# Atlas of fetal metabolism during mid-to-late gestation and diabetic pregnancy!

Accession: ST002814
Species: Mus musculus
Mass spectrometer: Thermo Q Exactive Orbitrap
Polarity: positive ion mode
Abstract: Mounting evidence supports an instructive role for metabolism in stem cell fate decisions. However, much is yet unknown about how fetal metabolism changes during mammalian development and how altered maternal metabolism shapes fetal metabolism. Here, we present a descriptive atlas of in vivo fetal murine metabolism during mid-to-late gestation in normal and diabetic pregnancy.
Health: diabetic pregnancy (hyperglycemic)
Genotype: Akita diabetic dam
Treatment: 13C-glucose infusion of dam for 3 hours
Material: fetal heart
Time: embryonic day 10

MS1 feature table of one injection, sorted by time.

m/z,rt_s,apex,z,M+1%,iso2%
212.0617,232,8.8e4,-,-,-
115.0866,232,8.6e4,-,-,-
185.0569,232,8.0e4,-,-,-
179.0909,232,7.1e4,-,-,-
303.1328,232,6.7e4,-,-,-
325.1528,232,6.0e4,-,-,-
288.0902,232,4.4e4,-,-,-
303.1411,232,3.3e4,-,-,-
115.0632,232,3.0e4,-,-,-
300.1734,232,3.0e4,-,-,-
194.1017,232,2.4e4,-,-,-
208.0634,232,2.4e4,-,-,-
114.0799,232,2.3e4,-,-,-
180.0321,232,2.2e4,-,-,-
161.0804,232,2.1e4,-,-,-
279.1328,232,1.9e4,-,-,-
201.0865,232,1.9e4,-,-,-
212.0779,232,1.8e4,-,-,-
300.1197,235,1.8e5,1,12,-
166.1107,235,1.1e5,-,-,-
237.0861,235,8.7e4,-,-,-
212.0838,235,7.7e4,-,-,-
294.1537,235,7.5e4,-,-,-
385.1955,235,6.0e4,-,-,-
226.0821,235,5.1e4,-,-,-
166.1421,235,5.0e4,-,-,-
210.1139,235,4.5e4,-,-,-
505.2318,235,3.9e4,-,-,-
652.3735,235,3.5e4,-,-,-
336.1914,235,2.3e4,-,-,-
151.0750,235,2.1e4,-,-,-
114.0621,235,1.9e4,-,-,-
173.0553,235,1.8e4,-,-,-
199.1562,239,2.3e5,2,23,-
377.1727,239,2.3e5,1,19,-
198.1331,239,1.3e5,-,-,-
115.0696,239,1.2e5,-,-,-
131.0701,239,7.8e4,-,-,-
154.0495,239,7.6e4,-,-,-
167.0672,239,7.4e4,-,-,-
241.1274,239,7.1e4,-,-,-
404.2168,239,5.8e4,-,-,-
353.2058,239,5.5e4,-,-,-
148.1329,239,5.3e4,-,-,-
103.0544,239,5.0e4,-,-,-
167.0331,239,5.0e4,-,-,-
183.1123,239,4.2e4,-,-,-
167.1122,239,4.1e4,-,-,-
210.0498,239,4.1e4,-,-,-
258.1542,239,3.8e4,-,-,-
184.0899,239,3.7e4,-,-,-
131.0490,239,3.1e4,-,-,-
192.0862,239,3.1e4,-,-,-
187.1153,239,2.9e4,-,-,-
184.0512,239,2.7e4,-,-,-
207.1124,239,2.4e4,-,-,-
331.1278,239,2.4e4,-,-,-
114.0550,242,2.6e5,1,8,-
241.1538,242,2.0e5,-,-,-
149.0805,242,2.0e5,-,-,-
302.1377,242,1.4e5,-,-,-
166.0723,242,1.3e5,-,-,-
216.1225,242,1.1e5,-,-,-
476.2281,242,9.9e4,-,-,-
166.0497,242,9.7e4,-,-,-
166.0941,242,8.9e4,-,-,-
311.1496,242,8.8e4,-,-,-
125.0708,242,6.6e4,-,-,-
327.1798,242,6.1e4,-,-,-
298.1136,242,5.9e4,-,-,-
166.0962,242,5.1e4,-,-,-
143.1176,242,5.0e4,-,-,-
118.0651,242,4.9e4,-,-,-
150.0758,242,4.9e4,-,-,-
149.0594,242,4.9e4,-,-,-
283.2734,242,4.0e4,-,-,-
168.0900,242,4.0e4,-,-,-
166.0551,242,3.6e4,-,-,-
201.0728,242,3.5e4,-,-,-
126.0660,242,3.1e4,-,-,-
337.1955,242,3.1e4,-,-,-
254.1225,242,2.6e4,-,-,-
595.1533,242,2.4e4,-,-,-
117.0659,242,2.4e4,-,-,-
178.1328,242,2.3e4,-,-,-
189.0441,242,2.2e4,-,-,-
330.0586,242,2.1e4,-,-,-
332.1848,242,1.6e4,-,-,-
328.1760,245,2.1e5,1,14,-
270.1538,245,2.0e5,1,12,-
446.2175,245,1.7e5,1,23,-
167.0834,245,8.5e4,-,-,-
302.1587,245,6.3e4,-,-,-
166.1442,245,5.8e4,-,-,-
167.1141,245,5.5e4,-,-,-
167.0981,245,5.0e4,-,-,-
255.1340,245,4.0e4,-,-,-
324.1278,245,3.7e4,-,-,-
414.2122,245,3.7e4,-,-,-
329.0833,245,3.6e4,-,-,-
251.1275,245,3.0e4,-,-,-
184.1443,245,2.9e4,-,-,-
304.2107,245,2.5e4,-,-,-
181.0603,245,2.4e4,-,-,-
147.1125,245,2.3e4,-,-,-
291.1903,245,1.9e4,-,-,-
333.1314,248,2.4e5,1,11,-
205.0468,248,1.4e5,-,-,-
263.1093,248,9.6e4,-,-,-
252.1228,248,8.0e4,-,-,-
183.0413,248,4.9e4,-,-,-
167.0653,248,4.4e4,-,-,-
445.2213,248,4.1e4,-,-,-
71.0497,248,3.9e4,-,-,-
226.1044,248,3.9e4,-,-,-
169.0604,248,3.5e4,-,-,-
184.1261,248,3.4e4,-,-,-
366.0980,248,3.4e4,-,-,-
167.1489,248,3.3e4,-,-,-
164.0371,248,3.2e4,-,-,-
383.2045,248,2.5e4,-,-,-
349.1054,248,2.4e4,-,-,-
303.1210,251,2.2e5,1,10,-
159.0624,251,1.9e5,-,-,-
101.0599,251,1.8e5,-,-,-
400.1599,251,1.3e5,1,16,-
297.1695,251,1.3e5,-,-,-
227.1383,251,7.1e4,-,-,-
302.1247,251,6.6e4,-,-,-
332.1353,251,5.0e4,-,-,-
469.2051,251,4.8e4,-,-,-
137.0858,251,4.3e4,-,-,-
137.1232,251,3.9e4,-,-,-
319.0949,251,3.6e4,-,-,-
263.1289,251,3.2e4,-,-,-
447.1803,251,2.6e4,-,-,-
206.0663,251,2.2e4,-,-,-
187.0598,251,1.9e4,-,-,-
184.1843,251,1.9e4,-,-,-
180.0685,254,1.7e5,-,-,-
280.1431,254,1.2e5,-,-,-
200.2368,254,1.1e5,-,-,-
384.2020,254,9.2e4,-,-,-
258.0803,254,4.9e4,-,-,-
237.1133,254,4.5e4,-,-,-
259.0951,254,3.0e4,-,-,-
163.1065,254,3.0e4,-,-,-
514.2080,254,2.9e4,-,-,-
139.0976,254,2.6e4,-,-,-
254.1397,257,1.7e5,-,-,-
132.0841,257,1.3e5,-,-,-
573.1720,257,9.4e4,1,27,-
254.1589,257,7.8e4,-,-,-
137.0990,257,6.3e4,-,-,-
365.0948,257,6.3e4,-,-,-
83.0496,257,5.0e4,-,-,-
231.1073,257,4.2e4,-,-,-
101.0711,257,4.1e4,-,-,-
367.1014,257,4.0e4,-,-,-
253.1432,257,4.0e4,-,-,-
261.1201,257,3.2e4,-,-,-
331.2215,257,3.1e4,-,-,-
112.0758,257,2.8e4,-,-,-
212.0739,257,2.6e4,-,-,-
163.0961,257,2.1e4,-,-,-
185.0666,257,2.0e4,-,-,-
574.3635,257,1.8e4,-,-,-
137.0454,260,1.8e5,1,11,-
262.1640,260,1.7e5,1,14,-
442.2436,260,9.9e4,-,-,-
368.2071,260,6.9e4,-,-,-
129.1022,260,6.5e4,-,-,-
384.0665,260,5.7e4,-,-,-
204.1524,260,5.6e4,-,-,-
103.0504,260,5.5e4,-,-,-
137.0970,260,4.8e4,-,-,-
356.1532,260,2.9e4,-,-,-
212.1111,260,2.2e4,-,-,-
268.1745,264,2.5e5,1,14,-
124.0868,264,1.9e5,-,-,-
411.2370,264,9.0e4,-,-,-
168.0399,264,7.1e4,-,-,-
174.0757,264,7.1e4,-,-,-
255.2171,264,5.3e4,-,-,-
111.0441,264,3.2e4,-,-,-
110.0350,264,3.0e4,-,-,-
132.1116,264,3.0e4,-,-,-
441.2475,264,2.9e4,-,-,-
253.1282,264,2.9e4,-,-,-
438.1951,264,2.6e4,-,-,-
297.1437,264,2.3e4,-,-,-
556.2924,264,2.1e4,-,-,-
266.1223,264,1.9e4,-,-,-
159.0273,264,1.6e4,-,-,-
132.0847,266,2.7e5,-,-,-
228.0971,266,1.7e5,1,15,-
204.0919,266,1.4e5,-,-,-
134.1058,266,1.2e5,-,-,-
132.0804,266,7.1e4,-,-,-
132.0914,266,5.7e4,-,-,-
